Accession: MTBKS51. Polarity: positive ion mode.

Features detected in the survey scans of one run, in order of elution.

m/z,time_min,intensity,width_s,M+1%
474.402,17.73,6.0e1,3,-
457.354,17.73,5.7e1,5,-
512.530,17.73,5.6e1,5,-
760.602,17.73,5.6e1,12,-
661.507,17.73,5.4e1,5,-
758.240,17.73,5.0e1,5,-
642.578,17.74,1.1e2,5,-
544.476,17.74,1.0e2,18,-
643.558,17.74,9.9e1,6,-
407.342,17.74,9.7e1,54,-
612.533,17.74,9.4e1,5,-
504.457,17.74,9.4e1,4,-
554.571,17.74,8.8e1,7,41
659.539,17.74,8.5e1,7,-
678.692,17.74,7.8e1,7,-
379.310,17.74,7.8e1,10,-
696.615,17.74,7.1e1,3,-
702.694,17.74,6.0e1,4,-
694.724,17.74,4.7e1,7,-
536.174,17.74,4.4e1,8,-
687.225,17.74,4.1e1,7,-
470.468,17.74,4.1e1,4,-
612.190,17.74,4.1e1,9,-
584.624,17.74,4.0e1,7,-
515.433,17.75,1.2e2,43,-
698.614,17.75,1.1e2,8,-
559.491,17.75,1.1e2,6,-
481.445,17.75,9.7e1,4,-
555.467,17.75,9.5e1,8,-
630.605,17.75,8.3e1,3,-
703.554,17.75,8.1e1,5,-
435.372,17.75,7.8e1,8,-
431.341,17.75,7.5e1,11,-
368.311,17.75,7.2e1,16,-
433.351,17.75,7.1e1,4,-
393.321,17.75,7.0e1,6,-
582.497,17.75,6.8e1,7,-
639.536,17.75,6.4e1,3,-
500.424,17.75,6.3e1,6,-
718.556,17.75,4.8e1,4,-
327.255,17.75,4.8e1,7,-
666.708,17.75,4.7e1,2,-
904.731,17.75,4.6e1,5,-
773.637,17.75,4.2e1,4,-
635.436,17.75,3.5e1,5,-
424.370,17.76,1.2e2,11,-
527.445,17.76,1.2e2,15,-
501.420,17.76,1.1e2,7,-
702.555,17.76,1.1e2,3,-
596.621,17.76,9.7e1,16,-
616.482,17.76,9.6e1,6,-
409.362,17.76,9.0e1,7,-
657.561,17.76,7.9e1,8,-
664.508,17.76,7.3e1,4,-
497.478,17.76,6.9e1,3,-
471.379,17.76,6.9e1,4,-
462.401,17.76,6.8e1,3,-
567.584,17.76,6.7e1,5,-
514.428,17.76,5.9e1,7,-
733.578,17.76,5.7e1,6,-
448.389,17.76,5.7e1,5,-
740.668,17.76,5.2e1,4,-
195.127,17.76,3.8e1,9,-
561.520,17.77,9.3e1,5,-
705.538,17.77,7.1e1,2,-
215.131,17.77,5.6e1,8,-
373.237,17.77,4.0e1,4,-
684.608,17.77,1.2e2,6,-
547.492,17.77,1.1e2,2,-
453.414,17.77,1.0e2,4,-
610.626,17.77,1.0e2,6,-
644.608,17.77,9.9e1,6,-
490.438,17.77,9.0e1,8,-
595.601,17.77,8.9e1,4,-
583.487,17.77,8.9e1,3,-
526.543,17.77,8.2e1,6,-
525.520,17.77,7.9e1,8,-
746.584,17.77,7.5e1,13,-
322.300,17.77,7.5e1,8,-
669.588,17.77,6.7e1,3,-
788.620,17.77,4.1e1,4,-
477.421,17.78,1.1e2,12,-
449.386,17.78,1.1e2,3,-
601.509,17.78,1.1e2,7,-
451.403,17.78,1.1e2,31,-
478.433,17.78,1.0e2,4,-
539.535,17.78,8.7e1,3,-
439.401,17.78,8.3e1,11,-
676.679,17.78,8.2e1,5,-
610.197,17.78,8.1e1,7,-
367.323,17.78,5.8e1,10,-
422.370,17.78,5.5e1,3,-
653.540,17.78,5.4e1,4,-
352.308,17.78,4.5e1,3,-
426.404,17.78,3.9e1,3,-
397.347,17.79,8.1e1,10,-
394.343,17.79,6.1e1,3,-
659.647,17.81,1.1e2,2,-
658.634,17.81,9.8e1,6,-
661.643,17.81,8.5e1,3,-
418.804,17.82,9.5e1,3,-
416.792,17.83,9.0e1,3,-
140.963,17.83,8.1e1,7,-
137.970,17.84,5.7e1,6,-
178.997,17.84,4.8e1,3,-
196.002,17.85,5.5e1,8,-
145.932,17.86,9.2e1,3,-
104.508,17.86,6.1e1,4,-
163.997,17.86,5.7e1,8,-
158.008,17.87,1.2e2,17,-
289.863,17.87,1.2e2,3,-
277.869,17.87,1.1e2,9,-
184.988,17.87,8.8e1,3,-
270.894,17.87,7.7e1,10,-
124.961,17.87,4.4e1,10,-
130.012,17.88,9.5e1,11,-
156.977,17.88,9.4e1,12,-
247.946,17.88,6.3e1,5,-
307.883,17.88,5.3e1,4,-
282.915,17.88,3.8e1,4,-
153.003,17.89,5.2e1,4,-
138.999,17.89,5.1e1,7,-
109.024,17.89,4.1e1,10,-
318.894,17.89,3.5e1,3,-
110.523,17.90,7.5e1,14,-
173.977,17.90,3.6e1,4,-
127.972,17.90,3.3e1,12,-
453.787,17.91,6.4e1,5,-
371.796,17.91,4.8e1,8,-
375.798,17.92,4.0e1,4,-
373.795,17.92,3.2e1,3,-
259.894,17.93,1.1e2,12,-
147.973,17.93,1.0e2,15,-
171.997,17.93,9.0e1,5,-
263.877,17.93,5.9e1,5,-
126.968,17.93,5.7e1,9,-
291.860,17.93,4.5e1,4,-
512.832,17.93,3.9e1,6,-
155.991,17.94,7.2e1,10,-
112.966,17.94,5.7e1,15,-
406.795,17.94,4.7e1,5,-
187.965,17.94,3.5e1,7,-
481.728,17.94,3.2e1,3,-
304.894,17.95,1.0e2,6,-
183.993,17.95,7.6e1,4,-
131.976,17.95,3.6e1,15,-
275.896,17.96,8.8e1,6,-
184.986,17.96,8.2e1,8,-
247.949,17.96,6.7e1,10,-
262.872,17.96,4.7e1,8,-
143.047,17.96,3.6e1,6,-
480.730,17.97,6.9e1,11,-
494.826,17.97,3.8e1,3,-
312.893,17.98,3.7e1,5,-
509.723,17.99,5.1e1,13,-
145.934,17.99,3.9e1,5,-
114.970,17.99,1.1e2,23,-
263.873,17.99,6.7e1,4,-
597.659,17.99,4.6e1,13,-
318.799,18.00,6.8e1,8,-
276.899,18.00,6.6e1,18,-
199.993,18.00,3.7e1,4,-
257.890,18.00,3.3e1,4,-
286.897,18.00,3.2e1,6,-
143.966,18.01,6.7e1,10,-
359.820,18.01,3.3e1,3,-
305.896,18.02,4.5e1,8,-
200.997,18.02,4.1e1,9,-
184.990,18.03,7.2e1,9,-
481.731,18.03,3.3e1,3,-
285.898,18.04,6.8e1,5,-
140.960,18.04,4.1e1,19,-
143.968,18.05,7.0e1,3,-
244.875,18.05,4.7e1,14,-
195.997,18.05,3.3e1,3,-
361.805,18.05,3.3e1,3,-
117.963,18.05,3.3e1,15,-
318.801,18.06,6.8e1,8,-
247.947,18.06,5.7e1,4,-
126.970,18.06,4.5e1,4,-
155.995,18.07,4.4e1,4,-
125.969,18.07,3.2e1,7,-
138.996,18.08,3.2e1,4,-
361.800,18.09,4.2e1,4,-
143.963,18.10,6.9e1,61,-
247.950,18.10,4.1e1,5,-
259.894,18.10,7.8e1,6,-
303.886,18.10,5.3e1,5,-
408.797,18.11,8.3e1,5,-
256.892,18.13,3.9e1,3,-
241.893,18.15,3.6e1,7,-
145.933,18.18,4.9e1,12,-
102.017,18.18,4.4e1,15,-
275.889,18.19,3.3e1,3,-
263.872,18.21,3.7e1,20,-
156.971,18.23,3.1e1,5,-
158.008,18.26,6.1e1,14,-
139.969,18.28,7.2e1,17,-
363.798,18.29,3.7e1,4,-
111.974,18.30,6.7e1,12,-
